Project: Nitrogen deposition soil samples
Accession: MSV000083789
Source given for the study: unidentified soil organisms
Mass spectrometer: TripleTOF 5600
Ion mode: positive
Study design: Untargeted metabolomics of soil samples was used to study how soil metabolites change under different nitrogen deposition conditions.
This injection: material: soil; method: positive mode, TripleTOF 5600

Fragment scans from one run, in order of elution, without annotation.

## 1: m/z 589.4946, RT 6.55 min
153.1320 [95]; 161.1342 [97]; 276.2419 [143]; 277.2139 [413]; 278.2492 [224]; 279.1609 [128]; 294.2396 [1000]; 296.2516 [297]; 327.1374 [139]; 328.0641 [174]; 346.1822 [392]; 459.2488 [246]; 572.3383 [367]; 572.3667 [275]

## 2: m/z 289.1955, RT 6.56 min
41.0396 [38]; 57.0725 [878]; 72.0477 [415]; 81.0695 [107]; 95.0882 [58]; 100.0772 [666]; 156.1390 [1000]

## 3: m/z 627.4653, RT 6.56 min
133.0621 [145]; 161.0613 [378]; 215.0688 [322]; 272.1703 [194]; 296.2556 [229]; 302.3037 [123]; 314.2708 [139]; 316.2325 [195]; 318.2344 [112]; 332.2036 [143]; 334.2108 [143]; 334.2355 [1000]; 525.2095 [323]; 611.4112 [542]

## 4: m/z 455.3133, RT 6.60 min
95.0873 [165]; 135.1149 [65]; 163.0416 [683]; 173.0881 [148]; 191.0335 [156]; 203.1084 [241]; 203.1195 [80]; 218.0835 [83]; 221.1153 [335]; 395.1443 [336]; 409.1846 [114]; 437.2000 [1000]

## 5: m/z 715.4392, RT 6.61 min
185.1631 [455]; 310.1552 [393]; 312.2544 [197]; 437.2795 [699]; 503.2917 [1000]; 598.3470 [273]; 687.4245 [292]

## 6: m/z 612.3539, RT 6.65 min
133.0639 [559]; 163.0727 [711]; 177.0848 [398]; 181.0889 [352]; 193.0786 [312]; 280.2629 [1000]; 316.2305 [366]; 320.2661 [804]; 369.2076 [288]; 525.2702 [343]; 566.3660 [801]; 571.2872 [984]; 595.3259 [274]; 612.3608 [416]

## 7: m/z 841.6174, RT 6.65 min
318.1852 [29]; 329.2252 [147]; 516.3448 [111]; 516.3677 [203]; 544.3231 [151]; 544.3584 [1000]

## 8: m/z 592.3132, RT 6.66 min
85.0708 [95]; 109.1006 [118]; 148.0501 [91]; 161.0598 [72]; 177.0538 [175]; 191.0690 [364]; 209.0807 [1000]; 252.2369 [119]; 280.2314 [252]; 280.2593 [63]; 293.1391 [675]; 294.2368 [129]; 295.2503 [274]; 296.2582 [437]

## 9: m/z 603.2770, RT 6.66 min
85.0678 [222]; 93.0694 [52]; 133.0888 [247]; 163.0818 [137]; 191.0746 [148]; 209.0849 [1000]; 293.1456 [275]; 318.1935 [286]; 334.2289 [196]; 403.2861 [322]; 501.1996 [599]; 516.3546 [243]; 544.3521 [500]

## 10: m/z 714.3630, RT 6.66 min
107.0501 [769]; 133.0689 [271]; 145.0618 [141]; 147.0790 [712]; 159.0815 [99]; 163.0779 [1000]; 189.0883 [215]; 191.1039 [216]; 239.1098 [242]; 251.1088 [372]; 267.2342 [640]; 320.2457 [560]; 487.2097 [519]; 697.4747 [207]

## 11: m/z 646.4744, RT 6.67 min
89.0597 [58]; 133.0860 [94]; 193.0860 [85]; 197.1641 [86]; 242.2548 [95]; 280.2628 [272]; 290.2679 [1000]; 320.2533 [73]; 320.2647 [109]; 334.2303 [501]; 349.2415 [76]; 351.2505 [286]; 378.2511 [158]; 646.4714 [78]

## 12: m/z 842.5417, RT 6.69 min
161.0613 [203]; 163.0712 [375]; 165.1635 [103]; 179.0651 [161]; 263.2338 [173]; 280.2628 [1000]; 291.1055 [46]; 297.2515 [46]; 298.2701 [369]; 425.1925 [165]; 443.2043 [225]; 483.1976 [117]; 687.3226 [140]
